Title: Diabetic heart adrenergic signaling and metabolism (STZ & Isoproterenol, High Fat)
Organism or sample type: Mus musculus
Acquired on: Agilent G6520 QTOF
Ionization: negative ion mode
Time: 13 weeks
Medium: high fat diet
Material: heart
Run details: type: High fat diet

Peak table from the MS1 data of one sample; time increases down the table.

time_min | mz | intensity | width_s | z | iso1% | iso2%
9.24 | 726.516 | 9.6e2 | 94 | - | - | -
9.26 | 351.997 | 4.5e3 | 21 | 1 | 15 | -
9.26 | 294.042 | 4.4e3 | 25 | - | - | -
9.26 | 665.037 | 4.3e3 | 14 | 1 | 29 | 64
9.26 | 554.949 | 2.3e3 | 17 | - | - | -
9.26 | 650.122 | 2.1e3 | 10 | - | - | -
9.26 | 833.083 | 2.0e3 | 17 | 1 | 38 | 60
9.26 | 556.947 | 1.7e3 | 20 | - | - | -
9.26 | 519.050 | 1.7e3 | 6 | - | - | -
9.26 | 489.114 | 1.6e3 | 16 | - | - | -
9.26 | 386.903 | 1.3e3 | 17 | - | - | -
9.26 | 303.215 | 1.2e3 | 29 | - | - | -
9.26 | 67.025 | 1.0e3 | 20 | - | - | -
9.26 | 1066.016 | 8.8e2 | 20 | - | - | -
9.26 | 943.171 | 8.6e2 | 17 | - | - | -
9.27 | 482.072 | 4.9e3 | 23 | - | - | -
9.27 | 354.015 | 1.8e3 | 33 | - | - | -
9.27 | 891.042 | 1.1e3 | 16 | - | - | -
9.29 | 978.619 | 4.4e3 | 25 | - | - | -
9.29 | 833.088 | 2.0e3 | 15 | 1 | 39 | 62
9.29 | 722.996 | 1.8e3 | 20 | - | - | -
9.29 | 796.179 | 1.7e3 | 16 | - | - | -
9.29 | 724.992 | 1.5e3 | 19 | - | - | -
9.29 | 373.981 | 1.0e3 | 35 | - | - | -
9.29 | 146.163 | 9.2e2 | 28 | - | - | -
9.29 | 819.542 | 8.8e2 | 27 | 1 | 71 | -
9.29 | 542.020 | 8.7e2 | 11 | - | - | -
9.29 | 572.273 | 8.3e2 | 14 | - | - | -
9.31 | 520.044 | 3.2e3 | 20 | - | - | -
9.31 | 407.957 | 3.1e3 | 24 | - | - | -
9.31 | 540.029 | 2.0e3 | 26 | - | - | -
9.31 | 519.057 | 1.6e3 | 19 | - | - | -
9.31 | 687.083 | 1.2e3 | 11 | - | - | -
9.31 | 309.051 | 1.2e3 | 24 | - | - | -
9.31 | 930.527 | 1.1e3 | 31 | - | - | -
9.31 | 1001.130 | 8.8e2 | 15 | - | - | -
9.32 | 461.083 | 2.7e3 | 9 | - | - | -
9.32 | 744.049 | 2.4e3 | 14 | - | - | -
9.32 | 196.057 | 1.9e3 | 14 | - | - | -
9.32 | 329.071 | 1.6e3 | 16 | - | - | -
9.32 | 893.038 | 1.1e3 | 18 | - | - | -
9.32 | 467.913 | 1.0e3 | 13 | - | - | -
9.32 | 450.990 | 9.9e2 | 7 | - | - | -
9.34 | 482.139 | 3.5e3 | 18 | - | - | -
9.34 | 979.622 | 2.6e3 | 26 | - | - | -
9.34 | 578.000 | 2.5e3 | 20 | - | - | -
9.34 | 206.003 | 2.1e3 | 28 | - | - | -
9.34 | 232.034 | 2.0e3 | 20 | - | - | -
9.34 | 854.138 | 1.9e3 | 15 | - | - | -
9.34 | 688.090 | 1.9e3 | 16 | - | - | -
9.34 | 540.099 | 1.7e3 | 17 | - | - | -
9.34 | 175.076 | 1.7e3 | 19 | - | - | -
9.34 | 643.991 | 1.3e3 | 7 | - | - | -
9.34 | 510.167 | 1.2e3 | 16 | - | - | -
9.34 | 817.234 | 1.1e3 | 11 | - | - | -
9.34 | 379.026 | 1.1e3 | 8 | - | - | -
9.34 | 875.192 | 1.0e3 | 17 | - | - | -
9.34 | 885.513 | 1.0e3 | 30 | - | - | -
9.34 | 715.119 | 8.4e2 | 9 | - | - | -
9.36 | 686.092 | 4.4e3 | 16 | - | - | -
9.36 | 649.191 | 3.6e3 | 15 | - | - | -
9.36 | 707.147 | 2.8e3 | 16 | - | - | -
9.36 | 570.257 | 2.3e3 | 19 | 1 | 34 | -
9.36 | 650.131 | 2.3e3 | 9 | - | - | -
9.36 | 132.076 | 1.6e3 | 27 | - | - | -
9.36 | 504.121 | 1.5e3 | 19 | - | - | -
9.36 | 912.094 | 1.3e3 | 16 | 1 | 52 | 73
9.36 | 635.958 | 1.1e3 | 21 | - | - | -
9.36 | 802.007 | 9.8e2 | 17 | - | - | -
9.36 | 793.531 | 9.7e2 | 32 | - | - | -
9.36 | 715.235 | 8.5e2 | 17 | - | - | -
9.36 | 711.924 | 8.3e2 | 9 | - | - | -
9.37 | 525.106 | 2.8e3 | 18 | 1 | 29 | -
9.37 | 541.098 | 2.7e3 | 17 | - | - | -
9.37 | 409.955 | 2.3e3 | 25 | - | - | -
9.37 | 547.082 | 2.0e3 | 19 | - | - | -
9.37 | 709.139 | 1.4e3 | 11 | - | - | -
9.37 | 183.005 | 1.4e3 | 20 | - | - | -
9.37 | 729.127 | 1.3e3 | 16 | - | - | -
9.37 | 303.218 | 1.3e3 | 65 | - | - | -
9.37 | 601.474 | 1.2e3 | 38 | - | - | -
9.37 | 102.051 | 1.2e3 | 30 | - | - | -
9.37 | 172.050 | 1.2e3 | 16 | - | - | -
9.37 | 1022.182 | 9.2e2 | 12 | - | - | -
9.37 | 149.024 | 9.0e2 | 26 | - | - | -
9.37 | 442.115 | 8.5e2 | 26 | - | - | -
9.37 | 818.179 | 8.4e2 | 15 | - | - | -
9.39 | 576.003 | 3.1e3 | 20 | - | - | -
9.39 | 597.057 | 2.9e3 | 16 | - | - | -
9.39 | 671.169 | 2.0e3 | 13 | - | - | -
9.39 | 150.007 | 1.8e3 | 28 | - | - | -
9.39 | 746.046 | 1.7e3 | 17 | - | - | -
9.39 | 633.961 | 1.1e3 | 14 | - | - | -
9.39 | 767.096 | 1.1e3 | 14 | - | - | -
9.39 | 804.004 | 1.1e3 | 18 | - | - | -
9.39 | 483.076 | 1.0e3 | 11 | - | - | -
9.39 | 856.136 | 9.0e2 | 12 | - | - | -
9.41 | 429.010 | 4.2e3 | 18 | 1 | 19 | -
9.41 | 504.052 | 1.9e3 | 21 | - | - | -
9.41 | 765.104 | 1.7e3 | 14 | - | - | -
9.41 | 263.016 | 1.5e3 | 20 | - | - | -
9.41 | 400.081 | 1.5e3 | 16 | - | - | -
9.41 | 486.968 | 1.4e3 | 18 | - | - | -
9.41 | 262.965 | 1.2e3 | 11 | - | - | -
9.41 | 657.012 | 1.2e3 | 15 | - | - | -
9.41 | 568.127 | 1.1e3 | 10 | - | - | -
9.41 | 693.151 | 9.9e2 | 15 | - | - | -
9.41 | 658.549 | 9.7e2 | 83 | - | - | -
9.41 | 201.109 | 9.5e2 | 4 | - | - | -
9.42 | 561.080 | 3.4e3 | 16 | 1 | 28 | 48
9.42 | 415.016 | 3.2e3 | 20 | - | - | -
9.42 | 599.053 | 2.6e3 | 16 | - | - | -
9.42 | 260.965 | 2.1e3 | 21 | - | - | -
9.42 | 583.062 | 1.6e3 | 16 | - | - | -
9.42 | 488.964 | 1.5e3 | 20 | - | - | -
9.42 | 542.024 | 9.5e2 | 10 | - | - | -
9.42 | 331.031 | 9.5e2 | 9 | - | - | -
9.42 | 751.107 | 9.1e2 | 10 | - | - | -
9.42 | 394.055 | 9.1e2 | 8 | - | - | -
9.42 | 876.135 | 8.6e2 | 9 | - | - | -
9.44 | 656.548 | 2.0e3 | 82 | - | - | -
9.44 | 364.105 | 1.4e3 | 19 | - | - | -
9.44 | 758.272 | 1.1e3 | 11 | - | - | -
9.44 | 327.215 | 1.0e3 | 46 | - | - | -
9.44 | 621.035 | 1.0e3 | 12 | - | - | -
9.44 | 306.982 | 1.0e3 | 29 | - | - | -
9.44 | 465.914 | 9.4e2 | 26 | - | - | -
9.44 | 351.049 | 8.3e2 | 10 | - | - | -
9.46 | 103.033 | 4.8e3 | 20 | - | - | -
9.46 | 431.005 | 3.3e3 | 18 | - | - | -
9.46 | 289.031 | 1.3e3 | 21 | - | - | -
9.46 | 655.015 | 1.1e3 | 17 | - | - | -
9.46 | 562.007 | 1.0e3 | 24 | - | - | -
9.46 | 544.042 | 9.9e2 | 21 | - | - | -
9.46 | 253.203 | 8.8e2 | 32 | - | - | -
9.47 | 395.077 | 3.7e3 | 22 | - | - | -
9.47 | 590.226 | 3.0e3 | 16 | - | - | -
9.47 | 450.993 | 2.1e3 | 15 | - | - | -
9.47 | 619.036 | 1.3e3 | 18 | - | - | -
9.47 | 467.908 | 1.1e3 | 6 | - | - | -
9.47 | 503.010 | 1.0e3 | 12 | - | - | -
9.47 | 628.515 | 8.4e2 | 14 | - | - | -
9.49 | 397.051 | 3.2e3 | 17 | - | - | -
9.49 | 226.987 | 3.1e3 | 23 | - | - | -
9.49 | 463.020 | 2.1e3 | 16 | - | - | -
9.49 | 452.990 | 1.7e3 | 9 | - | - | -
9.49 | 336.005 | 8.7e2 | 26 | - | - | -
9.51 | 411.969 | 1.6e3 | 26 | - | - | -
9.51 | 332.945 | 1.3e3 | 8 | - | - | -
9.51 | 472.970 | 1.1e3 | 17 | - | - | -
9.51 | 915.521 | 9.4e2 | 36 | - | - | -
9.52 | 264.982 | 3.8e3 | 23 | - | - | -
9.52 | 371.982 | 2.8e3 | 32 | - | - | -
9.52 | 282.947 | 1.6e3 | 17 | - | - | -
9.52 | 284.944 | 1.4e3 | 18 | - | - | -
9.52 | 429.938 | 1.3e3 | 20 | - | - | -
9.52 | 459.981 | 9.8e2 | 9 | - | - | -
9.52 | 591.232 | 9.5e2 | 18 | - | - | -
9.54 | 312.985 | 3.4e3 | 21 | - | - | -
9.54 | 388.907 | 1.9e3 | 23 | - | - | -
9.54 | 455.008 | 1.9e3 | 29 | - | - | -
9.54 | 274.002 | 9.9e2 | 16 | - | - | -
9.54 | 599.209 | 9.0e2 | 26 | 1 | 61 | -
9.56 | 378.955 | 2.6e3 | 20 | - | - | -
9.56 | 520.977 | 1.8e3 | 14 | - | - | -
9.56 | 419.985 | 1.6e3 | 23 | - | - | -
9.56 | 266.980 | 1.6e3 | 19 | - | - | -
9.56 | 965.964 | 1.6e3 | 60 | 1 | 29 | -
9.56 | 417.013 | 1.3e3 | 20 | - | - | -
9.56 | 208.032 | 9.7e2 | 12 | - | - | -
9.57 | 280.964 | 8.9e2 | 18 | - | - | -
9.59 | 476.907 | 1.1e3 | 7 | - | - | -
9.59 | 390.904 | 1.1e3 | 21 | - | - | -
9.59 | 431.941 | 9.7e2 | 9 | - | - | -
9.59 | 535.898 | 8.4e2 | 13 | - | - | -
9.61 | 330.951 | 4.1e3 | 24 | 1 | 12 | 35
9.61 | 176.972 | 2.5e3 | 38 | - | - | -
9.61 | 370.941 | 2.3e3 | 17 | - | - | -
9.61 | 436.910 | 1.9e3 | 19 | - | - | -
9.61 | 819.546 | 1.1e3 | 15 | - | - | -
9.61 | 469.925 | 1.1e3 | 17 | - | - | -
9.61 | 539.116 | 1.1e3 | 23 | - | - | -
9.61 | 322.937 | 1.1e3 | 15 | - | - | -
9.61 | 138.046 | 9.4e2 | 17 | - | - | -
9.62 | 393.875 | 1.6e3 | 21 | - | - | -
9.62 | 544.244 | 1.5e3 | 21 | 1 | 37 | -
9.62 | 418.947 | 1.5e3 | 18 | - | - | -
9.62 | 247.028 | 9.5e2 | 23 | - | - | -
9.62 | 428.898 | 9.2e2 | 17 | - | - | -
9.62 | 542.871 | 8.8e2 | 14 | - | - | -
9.64 | 546.261 | 1.7e3 | 19 | - | - | -
9.64 | 269.950 | 1.6e3 | 25 | - | - | -
9.64 | 494.869 | 9.1e2 | 11 | - | - | -
9.64 | 433.864 | 8.4e2 | 13 | - | - | -
9.66 | 125.000 | 4.0e3 | 12 | - | - | -
9.66 | 286.951 | 1.0e3 | 13 | - | - | -
9.66 | 294.051 | 9.9e2 | 12 | - | - | -
9.66 | 484.915 | 9.0e2 | 17 | - | - | -
9.66 | 142.014 | 8.4e2 | 14 | - | - | -
9.66 | 204.901 | 8.3e2 | 20 | - | - | -
9.67 | 228.919 | 4.2e3 | 22 | - | - | -
9.67 | 405.137 | 2.0e3 | 57 | - | - | -
9.67 | 272.072 | 1.9e3 | 22 | - | - | -
9.67 | 204.957 | 1.9e3 | 22 | - | - | -
9.67 | 98.945 | 9.9e2 | 27 | - | - | -
9.67 | 829.469 | 9.6e2 | 24 | - | - | -
9.67 | 385.862 | 8.3e2 | 6 | - | - | -
9.69 | 294.888 | 3.1e3 | 16 | - | - | -
9.69 | 345.873 | 1.4e3 | 29 | - | - | -
9.69 | 429.105 | 1.3e3 | 48 | - | - | -
9.69 | 288.874 | 8.8e2 | 21 | - | - | -
9.71 | 180.916 | 3.2e3 | 28 | - | - | -
9.71 | 287.916 | 2.7e3 | 24 | - | - | -
9.71 | 162.950 | 2.2e3 | 22 | - | - | -
9.71 | 335.919 | 1.7e3 | 17 | - | - | -
9.71 | 229.958 | 1.4e3 | 21 | - | - | -
9.71 | 270.928 | 1.3e3 | 22 | - | - | -
9.71 | 392.839 | 1.0e3 | 17 | - | - | -
9.71 | 327.216 | 9.6e2 | 62 | - | - | -
9.71 | 375.914 | 9.3e2 | 12 | - | - | -
9.71 | 991.932 | 9.2e2 | 17 | - | - | -
9.72 | 246.884 | 4.9e3 | 23 | - | - | -
9.72 | 116.960 | 3.1e3 | 47 | - | - | -
9.72 | 352.845 | 2.1e3 | 19 | - | - | -
9.72 | 304.841 | 1.8e3 | 26 | - | - | -
9.72 | 327.906 | 1.7e3 | 23 | - | - | -
9.72 | 156.945 | 1.5e3 | 23 | - | - | -
9.72 | 375.909 | 1.0e3 | 13 | - | - | -
9.72 | 371.977 | 8.8e2 | 5 | - | - | -
9.72 | 458.806 | 8.4e2 | 20 | - | - | -
9.74 | 286.876 | 2.3e3 | 20 | - | - | -
9.74 | 248.881 | 1.9e3 | 23 | - | - | -
9.74 | 198.952 | 1.4e3 | 32 | - | - | -
9.74 | 347.874 | 1.4e3 | 25 | - | - | -
9.74 | 400.849 | 1.2e3 | 18 | - | - | -
9.74 | 222.918 | 1.2e3 | 23 | - | - | -
9.74 | 410.802 | 1.1e3 | 18 | - | - | -
9.76 | 344.833 | 1.2e3 | 16 | - | - | -
9.76 | 896.559 | 1.1e3 | 69 | - | - | -
9.77 | 231.046 | 1.6e3 | 15 | - | - | -
9.77 | 334.880 | 1.4e3 | 16 | - | - | -
9.77 | 395.880 | 1.4e3 | 14 | - | - | -
9.77 | 329.914 | 1.3e3 | 24 | - | - | -
9.79 | 188.989 | 2.2e3 | 8 | - | - | -
9.79 | 231.968 | 2.1e3 | 15 | - | - | -
9.79 | 208.009 | 2.0e3 | 20 | - | - | -
9.79 | 289.919 | 1.7e3 | 13 | - | - | -
9.79 | 864.541 | 1.2e3 | 62 | - | - | -
9.79 | 453.840 | 9.3e2 | 8 | - | - | -
9.79 | 130.077 | 8.3e2 | 8 | - | - | -
9.80 | 628.519 | 1.0e3 | 37 | - | - | -
9.82 | 165.999 | 2.0e3 | 17 | - | - | -
9.82 | 251.017 | 1.7e3 | 18 | - | - | -
9.82 | 182.912 | 1.3e3 | 28 | - | - | -
9.82 | 306.838 | 1.2e3 | 23 | - | - | -
9.82 | 258.978 | 1.2e3 | 22 | - | - | -
9.82 | 281.993 | 9.9e2 | 20 | - | - | -
9.82 | 235.016 | 9.3e2 | 9 | - | - | -
9.84 | 74.019 | 2.1e3 | 27 | - | - | -
9.84 | 238.871 | 2.0e3 | 30 | - | - | -
9.84 | 180.996 | 1.8e3 | 37 | - | - | -
9.84 | 186.026 | 1.6e3 | 20 | - | - | -
9.84 | 82.021 | 1.4e3 | 18 | - | - | -
9.84 | 278.028 | 1.4e3 | 24 | - | - | -
9.85 | 223.954 | 1.4e3 | 19 | - | - | -
9.85 | 637.181 | 9.1e2 | 71 | - | - | -
9.87 | 216.025 | 1.3e3 | 16 | - | - | -
9.87 | 281.070 | 1.1e3 | 19 | - | - | -
9.87 | 465.099 | 9.1e2 | 22 | - | - | -
9.87 | 385.861 | 9.0e2 | 7 | - | - | -
9.87 | 316.937 | 8.8e2 | 9 | - | - | -
9.89 | 258.053 | 1.3e3 | 10 | - | - | -
9.89 | 193.010 | 9.9e2 | 15 | - | - | -
9.90 | 161.983 | 3.6e3 | 22 | - | - | -
9.90 | 210.974 | 1.8e3 | 22 | - | - | -
9.90 | 233.989 | 1.7e3 | 25 | - | - | -
9.90 | 301.043 | 1.7e3 | 20 | - | - | -
9.90 | 177.030 | 9.3e2 | 22 | - | - | -
9.90 | 222.921 | 8.5e2 | 9 | - | - | -
9.90 | 864.546 | 8.4e2 | 15 | - | - | -
9.92 | 240.869 | 1.4e3 | 27 | - | - | -
9.92 | 269.959 | 1.2e3 | 6 | - | - | -
9.94 | 256.836 | 2.5e3 | 23 | - | - | -
9.94 | 164.967 | 1.1e3 | 8 | - | - | -
9.94 | 152.927 | 9.7e2 | 26 | - | - | -
9.94 | 328.882 | 9.1e2 | 16 | - | - | -
9.94 | 285.075 | 8.6e2 | 15 | - | - | -
9.95 | 200.877 | 2.2e3 | 34 | - | - | -
9.95 | 385.868 | 9.2e2 | 6 | - | - | -
9.97 | 198.880 | 2.8e3 | 36 | - | - | -
9.97 | 246.961 | 1.5e3 | 10 | - | - | -
9.97 | 95.017 | 1.1e3 | 20 | - | - | -
9.97 | 291.942 | 8.4e2 | 10 | - | - | -
9.99 | 308.080 | 1.0e3 | 19 | - | - | -
9.99 | 70.024 | 9.0e2 | 26 | - | - | -
9.99 | 749.488 | 8.6e2 | 26 | - | - | -
9.99 | 351.900 | 8.4e2 | 10 | - | - | -
10.00 | 190.990 | 1.8e3 | 21 | - | - | -
10.00 | 248.958 | 1.2e3 | 83 | - | - | -
10.00 | 328.887 | 9.3e2 | 22 | - | - | -
10.02 | 214.007 | 2.8e3 | 11 | - | - | -
10.02 | 258.834 | 2.4e3 | 27 | - | - | -
10.02 | 235.022 | 1.7e3 | 15 | - | - | -
10.02 | 197.795 | 1.0e3 | 41 | - | - | -
10.02 | 331.096 | 9.6e2 | 29 | - | - | -
10.04 | 846.470 | 1.5e3 | 30 | - | - | -
10.04 | 885.513 | 1.4e3 | 36 | - | - | -
10.04 | 519.086 | 1.0e3 | 30 | - | - | -
10.04 | 832.504 | 9.8e2 | 11 | - | - | -
10.04 | 316.791 | 9.8e2 | 26 | - | - | -
10.04 | 860.495 | 9.3e2 | 23 | - | - | -
10.04 | 848.449 | 8.5e2 | 10 | 1 | 44 | -
10.04 | 314.793 | 8.4e2 | 28 | - | - | -
10.05 | 110.064 | 2.8e3 | 34 | - | - | -
10.05 | 137.026 | 1.9e3 | 36 | - | - | -
10.05 | 364.859 | 1.0e3 | 17 | - | - | -
10.05 | 574.469 | 9.0e2 | 36 | 1 | 50 | -
10.07 | 775.509 | 3.2e3 | 25 | - | - | -
10.07 | 682.562 | 1.0e3 | 80 | - | - | -
10.07 | 833.499 | 8.5e2 | 8 | - | - | -
10.09 | 214.011 | 3.1e3 | 14 | - | - | -
10.10 | 248.824 | 1.3e3 | 25 | - | - | -
10.10 | 628.518 | 1.3e3 | 38 | - | - | -
10.10 | 355.824 | 1.2e3 | 29 | - | - | -
10.12 | 250.820 | 1.6e3 | 34 | - | - | -
10.12 | 860.506 | 9.2e2 | 19 | - | - | -
10.12 | 886.520 | 9.1e2 | 6 | - | - | -
10.14 | 132.909 | 1.1e3 | 32 | - | - | -
10.14 | 252.816 | 9.8e2 | 20 | - | - | -
10.14 | 387.875 | 9.8e2 | 23 | - | - | -
10.14 | 136.042 | 8.6e2 | 11 | - | - | -
10.15 | 357.822 | 1.6e3 | 28 | - | - | -
10.15 | 125.996 | 1.6e3 | 22 | - | - | -
10.15 | 359.820 | 1.1e3 | 23 | - | - | -
10.19 | 846.480 | 2.1e3 | 49 | - | - | -
10.19 | 231.120 | 1.7e3 | 10 | - | - | -
10.19 | 822.446 | 1.2e3 | 8 | - | - | -
10.19 | 761.505 | 1.0e3 | 30 | - | - | -
10.19 | 890.510 | 8.4e2 | 36 | - | - | -
10.20 | 421.206 | 2.3e3 | 35 | - | - | -
10.20 | 443.111 | 2.0e3 | 30 | - | - | -
10.20 | 265.115 | 9.5e2 | 12 | - | - | -
10.22 | 959.937 | 1.4e3 | 62 | - | - | -
10.22 | 249.024 | 1.1e3 | 23 | - | - | -
10.24 | 235.025 | 4.1e3 | 17 | - | - | -
10.24 | 360.106 | 2.6e3 | 11 | - | - | -
10.24 | 136.883 | 1.8e3 | 36 | - | - | -
10.24 | 442.114 | 1.7e3 | 27 | - | - | -
10.24 | 325.016 | 1.4e3 | 26 | - | - | -
10.24 | 367.223 | 1.3e3 | 25 | - | - | -
10.24 | 795.529 | 1.2e3 | 7 | - | - | -
10.24 | 832.492 | 1.2e3 | 26 | - | - | -
10.25 | 986.441 | 1.3e3 | 24 | - | - | -
10.25 | 124.998 | 1.2e3 | 23 | - | - | -
10.25 | 396.094 | 9.4e2 | 17 | - | - | -
10.25 | 194.894 | 8.8e2 | 17 | - | - | -
10.27 | 231.115 | 1.9e3 | 16 | - | - | -
10.27 | 181.996 | 1.6e3 | 10 | - | - | -
10.27 | 806.474 | 9.1e2 | 21 | - | - | -
10.29 | 441.112 | 4.6e3 | 28 | - | - | -
10.29 | 134.886 | 4.4e3 | 36 | - | - | -
10.29 | 699.449 | 1.7e3 | 25 | - | - | -
10.29 | 635.183 | 1.3e3 | 83 | - | - | -
10.29 | 768.506 | 1.1e3 | 32 | - | - | -
10.29 | 558.569 | 8.8e2 | 16 | - | - | -
10.30 | 764.485 | 2.8e3 | 240 | - | - | -
10.30 | 247.027 | 2.5e3 | 27 | 1 | 18 | -
10.30 | 847.475 | 1.2e3 | 8 | - | - | -
10.30 | 209.012 | 1.0e3 | 13 | - | - | -
10.30 | 163.014 | 9.4e2 | 14 | - | - | -
10.32 | 152.873 | 4.2e3 | 28 | - | - | -
10.32 | 265.119 | 1.6e3 | 10 | - | - | -
10.32 | 820.526 | 1.3e3 | 21 | - | - | -
10.32 | 910.513 | 1.3e3 | 33 | - | - | -
10.32 | 822.435 | 1.3e3 | 32 | - | - | -
10.32 | 878.395 | 9.3e2 | 22 | - | - | -
10.32 | 209.009 | 9.2e2 | 17 | - | - | -
10.32 | 415.780 | 8.5e2 | 28 | - | - | -
10.34 | 94.918 | 4.8e3 | 32 | - | - | -
10.34 | 442.657 | 1.6e3 | 15 | - | - | -
10.34 | 795.521 | 1.5e3 | 35 | - | - | -
10.34 | 562.563 | 1.5e3 | 15 | - | - | -
10.34 | 500.613 | 1.2e3 | 17 | - | - | -
10.34 | 345.073 | 1.2e3 | 20 | - | - | -
10.34 | 266.986 | 9.4e2 | 13 | - | - | -
10.34 | 279.118 | 8.4e2 | 13 | - | - | -
10.35 | 844.528 | 2.9e3 | 34 | - | - | -
10.35 | 135.020 | 2.6e3 | 14 | - | - | -
10.35 | 208.921 | 2.0e3 | 16 | - | - | -
10.35 | 210.830 | 1.7e3 | 20 | - | - | -
10.35 | 172.947 | 1.7e3 | 46 | - | - | -
10.35 | 154.870 | 1.7e3 | 28 | - | - | -
10.35 | 324.746 | 1.2e3 | 18 | - | - | -
10.35 | 260.132 | 1.2e3 | 10 | - | - | -
10.35 | 292.113 | 1.1e3 | 18 | - | - | -
10.35 | 504.604 | 1.1e3 | 13 | - | - | -
10.35 | 257.909 | 9.1e2 | 14 | - | - | -
10.35 | 301.034 | 9.0e2 | 7 | - | - | -
10.35 | 210.918 | 8.8e2 | 16 | - | - | -
10.37 | 328.739 | 1.9e3 | 17 | - | - | -
